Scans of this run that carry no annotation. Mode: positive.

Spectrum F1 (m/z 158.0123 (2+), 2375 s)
56.9650, 73
98.9753, 999
116.9719, 118
116.9858, 865
134.9964, 513
152.9693, 48
153.0070, 66

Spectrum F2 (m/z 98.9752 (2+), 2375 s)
56.9650, 999
57.0450, 24
71.0491, 30
98.9753, 447
116.9858, 423

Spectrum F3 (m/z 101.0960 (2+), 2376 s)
53.0025, 61
55.0545, 311
56.0498, 81
57.0701, 999
59.0494, 75
59.0606, 363
60.0446, 90
72.0807, 42
83.0491, 28
83.0603, 20
84.0443, 33
119.0189, 87

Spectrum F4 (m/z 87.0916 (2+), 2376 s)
59.0493, 44
59.0606, 41
70.0652, 599
87.0916, 999

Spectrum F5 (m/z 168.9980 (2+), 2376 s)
57.0701, 6
78.9846, 5
81.0698, 27
85.0284, 6
95.0853, 17
109.0647, 34
123.0803, 19
123.1171, 5
156.9619, 14
158.9774, 53
168.9982, 999
174.9724, 167
187.0090, 17

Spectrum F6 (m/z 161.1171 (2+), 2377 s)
57.0701, 67
84.0806, 21
87.0440, 343
101.0082, 94
105.0699, 21
119.0189, 999
119.0857, 26
120.0198, 29
133.0647, 144
133.1011, 22
137.0294, 351
143.0352, 88
144.1019, 23
179.0400, 60

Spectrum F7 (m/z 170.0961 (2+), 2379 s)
59.0605, 20
68.0495, 24
70.0651, 44
92.0494, 84
93.0572, 86
111.0916, 305
112.0757, 8
152.0703, 6
170.0963, 999

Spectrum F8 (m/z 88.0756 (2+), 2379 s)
53.0389, 7
60.0446, 29
70.0651, 300
71.0491, 8
71.0685, 25
72.9980, 35
88.0756, 999

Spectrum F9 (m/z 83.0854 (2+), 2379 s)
53.0024, 27
53.0389, 34
55.0545, 999
56.0498, 159
83.0854, 88

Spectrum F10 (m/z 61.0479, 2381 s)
61.0416, 178
61.0479, 999

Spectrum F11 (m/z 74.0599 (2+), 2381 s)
56.0497, 149
57.0338, 367
74.0600, 999

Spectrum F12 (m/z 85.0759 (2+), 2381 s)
50.3375, 15
54.9888, 15
57.0701, 33
57.2863, 16
58.0653, 107
60.8865, 17
67.0543, 128
68.0496, 330
70.4733, 18
75.5219, 19
81.0084, 17
85.0760, 999
92.6897, 17
100.8402, 19

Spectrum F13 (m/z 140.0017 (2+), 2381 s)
56.9650, 193
98.9753, 999
116.9858, 989
134.9964, 554
153.0068, 86

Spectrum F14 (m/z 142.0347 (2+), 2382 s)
60.0445, 33
101.0083, 171
118.0349, 69
119.0189, 999
124.0244, 72
136.0454, 43
137.0295, 332
142.0349, 657
160.0454, 214

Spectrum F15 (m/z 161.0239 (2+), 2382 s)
57.0701, 61
60.0446, 26
72.0807, 55
87.0440, 334
96.9952, 24
101.0084, 147
105.0699, 32
119.0189, 999
119.0855, 52
120.0194, 33
133.0648, 164
133.1010, 59
137.0295, 373
143.0360, 78
144.1017, 23
179.0402, 61
179.0573, 22

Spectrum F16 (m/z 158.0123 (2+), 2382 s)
56.9650, 69
98.9753, 999
116.9719, 129
116.9858, 879
134.9964, 511
152.9692, 49
153.0070, 64

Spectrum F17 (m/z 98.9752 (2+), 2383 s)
56.9650, 999
57.0450, 21
71.0491, 28
98.9753, 475
116.9858, 417

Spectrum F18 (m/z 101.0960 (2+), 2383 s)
53.0025, 73
55.0545, 317
56.0497, 61
57.0701, 999
59.0493, 73
59.0606, 352
60.0446, 95
72.0808, 53
83.0491, 24
84.0443, 31
119.0189, 87

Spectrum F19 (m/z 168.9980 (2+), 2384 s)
57.0701, 5
78.9846, 7
81.0698, 18
85.0283, 11
95.0854, 15
109.0647, 35
109.1011, 11
123.0802, 20
123.1168, 12
156.9620, 13
158.9775, 58
168.9982, 999
174.9724, 140
187.0088, 16

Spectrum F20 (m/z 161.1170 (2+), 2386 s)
57.0701, 68
59.0606, 23
60.0446, 21
87.0440, 294
96.9951, 23
101.0082, 92
105.0698, 71
119.0189, 999
119.0854, 28
133.0648, 152
137.0296, 306
143.0357, 50
179.0401, 43
179.0567, 20

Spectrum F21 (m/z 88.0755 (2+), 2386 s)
60.0446, 24
70.0652, 307
71.0491, 20
71.0685, 30
72.9980, 36
88.0757, 999

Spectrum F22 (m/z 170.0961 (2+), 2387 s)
59.0605, 16
68.0495, 21
70.0652, 58
92.0494, 91
93.0572, 73
111.0916, 313
112.0757, 13
153.0699, 7
170.0963, 999
175.9719, 17

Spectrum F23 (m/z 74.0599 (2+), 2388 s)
56.0497, 139
57.0337, 326
74.0600, 999

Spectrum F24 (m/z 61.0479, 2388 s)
61.0416, 172
61.0479, 999

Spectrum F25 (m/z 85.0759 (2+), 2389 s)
56.8168, 19
57.0337, 22
57.0701, 24
57.1978, 25
58.0653, 183
58.5977, 20
61.2744, 26
65.0387, 26
66.7589, 23
67.0542, 185
67.3566, 22
68.0495, 378
70.6011, 20
70.6793, 24
78.0641, 25
85.0760, 999

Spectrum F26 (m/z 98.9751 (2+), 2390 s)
56.9650, 999
57.0450, 29
71.0492, 27
98.9753, 453
116.9858, 407

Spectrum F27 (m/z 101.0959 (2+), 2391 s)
53.0025, 60
55.0545, 341
56.0497, 78
57.0701, 999
58.0654, 23
59.0494, 64
59.0606, 365
60.0446, 91
72.0807, 40
83.0491, 37
83.0603, 21
84.0444, 32
119.0188, 82

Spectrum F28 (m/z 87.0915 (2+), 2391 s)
59.0493, 45
59.0606, 44
70.0651, 603
87.0916, 999

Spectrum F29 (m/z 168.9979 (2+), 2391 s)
57.0701, 5
81.0699, 27
85.0283, 14
95.0854, 13
109.0647, 35
109.1010, 14
123.0802, 31
123.1166, 17
150.9873, 8
156.9618, 18
158.9774, 58
168.9982, 999
174.9724, 162
187.0088, 23

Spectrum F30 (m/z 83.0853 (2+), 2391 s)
53.0025, 37
53.0389, 31
55.0545, 999
56.0497, 167
83.0854, 78

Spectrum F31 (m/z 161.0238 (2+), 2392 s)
57.0701, 30
72.0807, 22
87.0440, 316
96.9950, 26
101.0083, 156
105.0698, 79
119.0189, 999
119.0854, 55
133.0647, 193
133.1010, 58
137.0294, 314
143.0359, 77
144.1015, 46
179.0398, 54

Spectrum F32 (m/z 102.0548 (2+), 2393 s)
56.0498, 999
57.0701, 45
58.0735, 54
60.0446, 73
74.0600, 37
84.0443, 230
102.0549, 176

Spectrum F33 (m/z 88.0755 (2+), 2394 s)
53.0389, 7
60.0446, 30
70.0651, 311
71.0491, 21
71.0684, 28
72.9981, 31
76.5152, 12
88.0756, 999

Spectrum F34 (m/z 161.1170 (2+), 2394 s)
57.0701, 60
72.0808, 22
87.0440, 403
96.9952, 20
101.0085, 105
105.0698, 61
119.0189, 999
119.0855, 31
120.0195, 25
133.0648, 130
137.0294, 357
144.1018, 32
179.0397, 33
179.0569, 28

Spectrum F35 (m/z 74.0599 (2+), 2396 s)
56.0497, 151
57.0337, 304
74.0600, 999

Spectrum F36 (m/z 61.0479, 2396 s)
61.0416, 176
61.0479, 999

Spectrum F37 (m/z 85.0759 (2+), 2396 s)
57.0337, 50
57.0701, 63
58.0653, 204
67.0543, 175
67.0671, 22
68.0495, 339
70.5646, 22
75.8536, 25
78.9566, 23
82.6465, 26
85.0759, 999

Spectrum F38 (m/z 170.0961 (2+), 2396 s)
59.0605, 16
68.0495, 23
70.0651, 45
92.0494, 87
93.0572, 78
111.0916, 306
112.0755, 7
170.0963, 999
175.9718, 7

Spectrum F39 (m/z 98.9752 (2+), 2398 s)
56.9650, 999
57.0450, 27
71.0492, 24
98.9753, 479
116.9858, 401

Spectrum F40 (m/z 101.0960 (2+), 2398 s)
53.0025, 64
55.0545, 337
56.0498, 62
57.0702, 999
59.0494, 77
59.0606, 369
60.0446, 83
72.0807, 46
83.0491, 24
84.0444, 23
119.0190, 82

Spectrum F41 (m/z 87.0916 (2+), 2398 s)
59.0494, 38
59.0606, 36
69.0334, 14
70.0652, 611
87.0917, 999

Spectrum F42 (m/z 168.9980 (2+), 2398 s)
57.0701, 6
78.9846, 8
81.0698, 29
85.0283, 13
109.0647, 32
109.1011, 15
122.9562, 6
123.0804, 18
123.1167, 6
150.9874, 6
156.9619, 6
158.9774, 78
168.9983, 999
174.9724, 137
187.0089, 19

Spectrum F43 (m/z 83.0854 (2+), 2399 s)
53.0025, 34
53.0389, 37
55.0545, 999
56.0498, 141
83.0855, 77

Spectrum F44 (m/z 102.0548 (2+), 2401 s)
56.0497, 999
57.0701, 41
58.0735, 33
60.0446, 68
74.0600, 38
84.0443, 261
102.0549, 165

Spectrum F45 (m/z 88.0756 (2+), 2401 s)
56.0497, 8
56.9650, 7
60.0446, 22
70.0652, 288
71.0491, 22
71.0685, 28
72.9980, 32
88.0756, 999

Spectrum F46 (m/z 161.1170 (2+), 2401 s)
57.0701, 21
87.0441, 321
101.0082, 92
105.0697, 79
119.0189, 999
119.0856, 23
133.0648, 132
133.1013, 26
137.0295, 300
143.0353, 36
179.0399, 75

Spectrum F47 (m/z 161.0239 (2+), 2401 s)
57.0701, 52
59.0493, 20
60.0445, 20
72.0808, 24
87.0440, 421
96.9952, 22
101.0082, 123
102.0549, 21
105.0699, 57
119.0189, 999
119.0856, 72
120.0195, 23
133.0648, 210
133.1013, 22
137.0295, 300
143.0358, 85
144.1021, 58
179.0400, 65

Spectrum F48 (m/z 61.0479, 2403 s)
61.0416, 178
61.0479, 999

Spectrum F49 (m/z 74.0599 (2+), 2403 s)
56.0498, 151
57.0338, 325
74.0600, 999

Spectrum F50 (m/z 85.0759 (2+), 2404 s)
54.1965, 23
54.3250, 22
56.9650, 26
57.0700, 29
58.0653, 194
59.7682, 22
64.9865, 26
67.0543, 160
68.0496, 365
76.1495, 26
81.2224, 26
85.0760, 999
92.7532, 27
93.3930, 28
94.8882, 23
96.0797, 23
96.6874, 23
97.3933, 28
100.7102, 25
102.7428, 33
103.6894, 26

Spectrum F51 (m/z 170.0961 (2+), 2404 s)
59.0606, 27
68.0495, 24
70.0651, 44
92.0494, 78
93.0572, 83
111.0916, 341
170.0963, 999
175.9718, 15

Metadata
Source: Mus musculus
MS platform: Thermo Exactive Plus Orbitrap
Material: bone marrow-derived macrophages
Treatment: cystine starvation plus LPS
Method: HILIC, positive mode
Genotype: wild type
Time: 9 h
Sample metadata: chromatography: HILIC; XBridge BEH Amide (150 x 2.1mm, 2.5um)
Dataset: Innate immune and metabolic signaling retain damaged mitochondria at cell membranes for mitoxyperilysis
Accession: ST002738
